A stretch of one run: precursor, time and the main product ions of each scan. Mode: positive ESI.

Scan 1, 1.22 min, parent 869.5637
(184.069, 58.9) (796.567, 11.7) (814.578, 47.2) (851.490, 18.1) (859.573, 48.5) (859.605, 100.0) (859.629, 84.9)

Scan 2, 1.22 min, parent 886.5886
(184.070, 21.4) (814.556, 13.5) (831.620, 13.6) (868.555, 13.9) (869.481, 9.3) (869.567, 100.0) (869.612, 9.3) (886.597, 70.5)

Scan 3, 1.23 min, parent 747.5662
(184.072, 96.3) (185.074, 9.1) (186.076, 6.3) (732.500, 20.8) (732.564, 100.0)

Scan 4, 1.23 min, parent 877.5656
(184.076, 16.5) (793.554, 3.1) (793.597, 100.0) (793.631, 4.6) (847.555, 1.6) (860.597, 3.2) (877.564, 60.7)

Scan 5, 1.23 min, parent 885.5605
(184.069, 2.2) (877.522, 14.6) (877.564, 36.4) (877.602, 72.9) (885.563, 100.0)

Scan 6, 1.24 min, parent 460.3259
(81.036, 5.3) (83.049, 5.4) (99.043, 5.9) (121.098, 13.1) (133.082, 20.6) (145.053, 28.6) (177.120, 15.8) (245.232, 27.9) (442.335, 100.0)

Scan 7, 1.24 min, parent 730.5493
(125.002, 1.4) (184.073, 49.6) (337.279, 0.8) (577.512, 1.0) (589.519, 9.1) (589.552, 5.0) (718.450, 2.2) (718.562, 3.3) (730.557, 100.0)

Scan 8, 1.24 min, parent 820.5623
(184.074, 100.0) (549.482, 2.4) (549.501, 9.6) (619.478, 12.8) (637.445, 10.4) (664.460, 10.6) (675.508, 26.7) (743.475, 12.6) (761.443, 8.5) (761.454, 5.7) (761.482, 15.6) (784.615, 8.6) (802.515, 56.7) (802.562, 34.9) (802.592, 5.8) (802.626, 23.3) (802.653, 5.8) (808.621, 14.6)

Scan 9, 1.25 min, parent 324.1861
(59.051, 2.8) (78.981, 6.4) (116.060, 15.6) (141.071, 73.9) (142.073, 100.0) (143.077, 71.5)

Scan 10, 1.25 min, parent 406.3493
(89.058, 4.4) (169.105, 4.0) (211.149, 4.5) (227.140, 1.6) (235.145, 4.8) (256.263, 10.0) (256.282, 5.0) (271.176, 6.8) (277.201, 3.5) (279.177, 8.7) (300.282, 7.2) (300.294, 19.8) (311.246, 5.5) (335.244, 19.9) (344.317, 17.3) (353.247, 46.8) (371.260, 23.0) (406.347, 100.0)

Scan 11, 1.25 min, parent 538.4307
(89.061, 2.5) (133.084, 2.7) (147.062, 3.3) (221.079, 4.1) (223.074, 6.1) (281.051, 15.3) (282.051, 12.2) (283.052, 27.5) (293.206, 2.5) (341.023, 5.4) (342.006, 2.7) (353.247, 2.7) (388.339, 5.1) (406.376, 2.9) (417.036, 21.9) (505.095, 2.6) (505.117, 6.5) (538.432, 100.0)

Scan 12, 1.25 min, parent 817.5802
(184.073, 12.0) (675.444, 18.3) (783.588, 7.4) (817.580, 100.0)

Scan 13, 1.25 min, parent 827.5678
(184.075, 49.1) (817.489, 35.7) (817.548, 14.3) (817.591, 100.0) (817.625, 53.6)

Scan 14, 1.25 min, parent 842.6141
(184.075, 11.0) (785.595, 7.2) (808.582, 4.8) (809.547, 1.2) (824.594, 7.3) (827.530, 4.9) (827.572, 9.2) (827.602, 10.4) (842.612, 100.0)

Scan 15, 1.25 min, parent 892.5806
(184.078, 14.6) (842.596, 21.5) (842.630, 54.6) (892.585, 100.0)

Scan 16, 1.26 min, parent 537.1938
(73.046, 5.3) (89.059, 15.8) (133.085, 14.0) (147.063, 12.9) (148.070, 5.8) (221.138, 6.4) (222.089, 6.4) (223.062, 9.6) (281.052, 80.7) (282.052, 100.0) (299.068, 5.8) (326.969, 6.9) (327.973, 6.1) (341.018, 11.5) (342.019, 15.9) (415.053, 5.8) (416.038, 54.5) (504.113, 7.5)

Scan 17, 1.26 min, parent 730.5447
(147.063, 1.5) (184.072, 100.0) (281.042, 1.0) (281.056, 1.0) (282.043, 3.1) (282.057, 9.8) (327.966, 2.2) (339.285, 6.8) (342.020, 2.3) (416.022, 5.0) (416.046, 12.6) (504.094, 4.2) (589.546, 18.0) (730.552, 51.9)

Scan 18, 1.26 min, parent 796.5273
(184.073, 13.2) (758.571, 100.0)

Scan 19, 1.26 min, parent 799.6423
(184.072, 17.2) (185.078, 2.9) (781.558, 2.4) (781.579, 2.0) (796.537, 7.1) (796.607, 100.0)

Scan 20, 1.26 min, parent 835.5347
(184.073, 100.0) (185.073, 15.0) (186.076, 2.5) (565.384, 5.4) (650.472, 9.8) (679.471, 5.9) (690.503, 17.8) (690.543, 10.7) (772.533, 8.8) (776.493, 5.0) (776.527, 2.5) (817.548, 2.6) (826.532, 3.9) (826.576, 17.5) (826.638, 12.3) (833.005, 13.0)

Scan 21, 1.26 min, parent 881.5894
(184.071, 14.6) (776.500, 5.5) (808.592, 1.1) (835.601, 100.0) (835.641, 22.7) (863.589, 1.2) (881.583, 16.3)

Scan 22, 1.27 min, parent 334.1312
(81.043, 6.2) (89.057, 4.8) (95.087, 4.4) (122.071, 100.0) (123.080, 24.6) (126.035, 6.4) (137.078, 2.7) (139.099, 30.2) (150.066, 4.9) (163.099, 10.2) (164.107, 4.4) (205.127, 4.9) (228.233, 10.3) (255.140, 1.8) (272.260, 25.4) (304.114, 6.0) (306.130, 4.0) (334.132, 58.3)

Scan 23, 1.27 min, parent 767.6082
(184.073, 100.0) (185.077, 12.7) (481.335, 3.5) (575.478, 7.6) (575.509, 10.6) (625.508, 4.0) (626.522, 49.9) (626.540, 14.9) (716.499, 4.2)

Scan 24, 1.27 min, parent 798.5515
(184.073, 100.0) (185.081, 4.6) (196.081, 2.7) (626.516, 31.4) (767.572, 92.2) (767.604, 20.5) (780.545, 6.1) (780.573, 9.4)

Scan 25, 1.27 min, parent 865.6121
(184.072, 11.3) (585.253, 2.4) (780.554, 12.3) (798.563, 22.7) (798.603, 100.0) (806.511, 4.2) (806.541, 2.8) (808.581, 7.0) (847.578, 4.3)

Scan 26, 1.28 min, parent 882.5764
(184.074, 40.1) (222.082, 2.5) (694.446, 8.9) (724.456, 9.1) (838.644, 24.5) (864.610, 24.9) (867.610, 84.6) (867.639, 29.9) (882.580, 100.0)

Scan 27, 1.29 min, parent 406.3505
(169.095, 1.0) (211.144, 1.1) (229.161, 2.8) (245.157, 2.9) (253.167, 3.0) (256.265, 4.8) (293.191, 3.2) (300.291, 33.1) (325.255, 3.7) (335.236, 11.9) (344.312, 15.9) (344.337, 2.4) (349.193, 2.1) (349.209, 0.7) (353.243, 11.2) (353.255, 7.3) (371.260, 10.8) (406.355, 100.0)

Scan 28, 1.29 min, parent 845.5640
(184.075, 12.0) (690.470, 6.0) (770.470, 9.6) (770.501, 14.9) (785.576, 4.3) (785.604, 4.3) (786.484, 2.1) (790.556, 22.6) (829.528, 13.2) (829.572, 100.0) (845.566, 85.5)

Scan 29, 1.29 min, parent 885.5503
(184.075, 8.7) (811.560, 18.2) (830.610, 64.6) (845.524, 55.8) (845.560, 41.9) (845.595, 88.4) (845.627, 18.6) (845.648, 27.9) (885.548, 100.0)

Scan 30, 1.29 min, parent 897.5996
(184.071, 3.4) (184.081, 6.7) (879.606, 29.3) (885.567, 69.9) (897.587, 100.0)

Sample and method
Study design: Metabolites in vinegar were profiled by UPLC-QTOF-MS.
Preparation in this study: UPLC-QTOF-MS of vinegar, positive mode.
Method: positive mode UPLC-QTOF
Run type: pooled QC
Project: Analysis of metabolites in vinegar using UPLC-Qtof-MS
Accession: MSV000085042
